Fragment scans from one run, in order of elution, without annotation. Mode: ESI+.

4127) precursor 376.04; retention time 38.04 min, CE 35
m/z 307.97 intensité 100

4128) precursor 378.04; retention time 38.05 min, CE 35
m/z 309.97 intensité 100

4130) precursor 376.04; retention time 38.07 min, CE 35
m/z 307.97 intensité 100

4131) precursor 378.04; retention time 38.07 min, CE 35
m/z 309.96 intensité 100

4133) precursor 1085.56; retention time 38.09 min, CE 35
m/z 1068.50 intensité 25, m/z 1067.35 intensité 69, m/z 1053.49 intensité 21, m/z 1049.66 intensité 13
m/z 1041.39 intensité 100, m/z 1031.20 intensité 16, m/z 1025.33 intensité 48, m/z 1024.01 intensité 20
m/z 1013.77 intensité 46, m/z 1008.95 intensité 24, m/z 978.62 intensité 18, m/z 967.58 intensité 43
m/z 966.23 intensité 16, m/z 956.78 intensité 14, m/z 941.74 intensité 16, m/z 939.66 intensité 20
m/z 938.40 intensité 24, m/z 909.64 intensité 14, m/z 898.99 intensité 16, m/z 897.62 intensité 17
m/z 837.30 intensité 30, m/z 831.64 intensité 27, m/z 827.17 intensité 13, m/z 814.38 intensité 17
m/z 779.16 intensité 49, m/z 752.79 intensité 21, m/z 743.48 intensité 14, m/z 685.29 intensité 20
m/z 508.77 intensité 26, m/z 486.22 intensité 28, m/z 484.14 intensité 22, m/z 481.41 intensité 19
m/z 446.80 intensité 14, m/z 433.42 intensité 17, m/z 425.30 intensité 17, m/z 339.08 intensité 13

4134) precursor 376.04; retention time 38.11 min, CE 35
m/z 307.96 intensité 100

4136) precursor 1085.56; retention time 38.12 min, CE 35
m/z 1085.58 intensité 27, m/z 1067.57 intensité 100, m/z 1056.46 intensité 17, m/z 1055.67 intensité 68
m/z 1043.21 intensité 33, m/z 1041.48 intensité 99, m/z 1026.98 intensité 36, m/z 1025.55 intensité 51
m/z 1024.61 intensité 26, m/z 1012.75 intensité 29, m/z 999.73 intensité 37, m/z 995.37 intensité 18
m/z 978.57 intensité 29, m/z 971.04 intensité 23, m/z 967.32 intensité 58, m/z 956.74 intensité 19
m/z 948.55 intensité 29, m/z 923.52 intensité 17, m/z 922.91 intensité 27, m/z 909.16 intensité 26
m/z 899.49 intensité 20, m/z 875.52 intensité 18, m/z 872.47 intensité 18, m/z 853.35 intensité 21
m/z 845.59 intensité 22, m/z 763.85 intensité 38, m/z 729.47 intensité 30, m/z 694.00 intensité 20
m/z 657.39 intensité 19, m/z 609.64 intensité 16, m/z 598.91 intensité 24, m/z 519.31 intensité 29
m/z 483.28 intensité 27, m/z 416.19 intensité 37, m/z 397.38 intensité 21, m/z 337.57 intensité 25

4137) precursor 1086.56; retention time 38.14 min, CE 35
m/z 1071.54 intensité 10, m/z 1069.33 intensité 12, m/z 1068.42 intensité 47, m/z 1057.42 intensité 26
m/z 1056.60 intensité 19, m/z 1055.75 intensité 20, m/z 1042.37 intensité 100, m/z 1039.40 intensité 14
m/z 1038.35 intensité 7, m/z 1026.90 intensité 34, m/z 1025.22 intensité 10, m/z 1024.55 intensité 40
m/z 1016.20 intensité 11, m/z 1011.31 intensité 8, m/z 1009.68 intensité 8, m/z 1008.07 intensité 7
m/z 998.97 intensité 8, m/z 968.53 intensité 7, m/z 957.44 intensité 8, m/z 956.43 intensité 12
m/z 924.45 intensité 10, m/z 923.84 intensité 9, m/z 915.39 intensité 10, m/z 864.52 intensité 8
m/z 831.38 intensité 11, m/z 815.41 intensité 7, m/z 809.98 intensité 8, m/z 771.22 intensité 9
m/z 758.07 intensité 8, m/z 717.56 intensité 12, m/z 667.44 intensité 7, m/z 617.11 intensité 9
m/z 585.41 intensité 10, m/z 494.38 intensité 9, m/z 423.15 intensité 7, m/z 415.15 intensité 8

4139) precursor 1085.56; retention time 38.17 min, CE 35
m/z 1067.24 intensité 100, m/z 1063.27 intensité 14, m/z 1055.51 intensité 17, m/z 1049.51 intensité 20
m/z 1041.30 intensité 95, m/z 1025.50 intensité 80, m/z 979.65 intensité 20, m/z 964.38 intensité 13
m/z 956.93 intensité 17, m/z 939.62 intensité 17, m/z 932.00 intensité 18, m/z 927.95 intensité 13
m/z 923.41 intensité 35, m/z 921.47 intensité 16, m/z 915.34 intensité 13, m/z 899.44 intensité 31
m/z 873.87 intensité 16, m/z 864.64 intensité 12, m/z 857.46 intensité 15, m/z 813.03 intensité 13
m/z 755.58 intensité 16, m/z 751.48 intensité 11, m/z 727.31 intensité 14, m/z 671.52 intensité 27
m/z 652.18 intensité 15, m/z 646.23 intensité 12, m/z 581.56 intensité 11, m/z 551.06 intensité 13
m/z 537.19 intensité 16, m/z 519.27 intensité 15, m/z 509.47 intensité 19, m/z 481.16 intensité 13
m/z 479.12 intensité 12, m/z 469.52 intensité 16, m/z 443.48 intensité 15, m/z 319.35 intensité 15

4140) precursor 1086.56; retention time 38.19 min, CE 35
m/z 1069.27 intensité 74, m/z 1068.27 intensité 66, m/z 1057.13 intensité 28, m/z 1055.19 intensité 9
m/z 1050.02 intensité 13, m/z 1042.55 intensité 100, m/z 1041.79 intensité 21, m/z 1037.15 intensité 8
m/z 1024.36 intensité 11, m/z 998.58 intensité 11, m/z 997.75 intensité 8, m/z 962.68 intensité 25
m/z 924.76 intensité 16, m/z 923.54 intensité 14, m/z 909.84 intensité 10, m/z 902.51 intensité 12
m/z 884.55 intensité 11, m/z 873.42 intensité 16, m/z 862.19 intensité 11, m/z 860.50 intensité 9
m/z 844.53 intensité 8, m/z 798.06 intensité 16, m/z 763.54 intensité 11, m/z 759.15 intensité 14
m/z 748.07 intensité 8, m/z 720.99 intensité 24, m/z 683.15 intensité 9, m/z 681.36 intensité 9
m/z 665.22 intensité 8, m/z 610.13 intensité 9, m/z 585.28 intensité 10, m/z 554.55 intensité 9
m/z 507.24 intensité 10, m/z 485.56 intensité 14, m/z 460.51 intensité 13, m/z 441.32 intensité 19

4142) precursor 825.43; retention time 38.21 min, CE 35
m/z 809.44 intensité 4, m/z 808.37 intensité 4, m/z 807.45 intensité 30, m/z 806.71 intensité 10
m/z 802.73 intensité 7, m/z 794.53 intensité 4, m/z 793.36 intensité 5, m/z 781.35 intensité 48
m/z 780.35 intensité 11, m/z 763.45 intensité 4, m/z 751.60 intensité 26, m/z 750.82 intensité 11
m/z 742.90 intensité 4, m/z 737.39 intensité 14, m/z 695.17 intensité 12, m/z 689.28 intensité 3
m/z 680.62 intensité 9, m/z 672.62 intensité 3, m/z 663.38 intensité 12, m/z 662.57 intensité 6
m/z 645.13 intensité 17, m/z 644.51 intensité 7, m/z 627.22 intensité 73, m/z 609.34 intensité 17
m/z 597.38 intensité 4, m/z 585.25 intensité 4, m/z 577.45 intensité 6, m/z 559.37 intensité 41
m/z 545.38 intensité 4, m/z 469.31 intensité 100, m/z 451.23 intensité 100, m/z 439.21 intensité 18
m/z 433.39 intensité 17, m/z 411.26 intensité 10, m/z 275.27 intensité 5

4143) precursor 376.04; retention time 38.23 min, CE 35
m/z 307.97 intensité 100

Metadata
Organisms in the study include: Glycyrrhiza glabra, Glycyrrhiza pallidiflora, Glycyrrhiza uralensis
Instrument: LTQ-FT (Thermo Fisher Scientific)
Sample: organism: Glycyrrhiza pallidiflora; isolate: KDRI2022_SE34_GP0001; tissue: leaf
Title: Comparison of leaf metabolits among Glycyrrhiza species
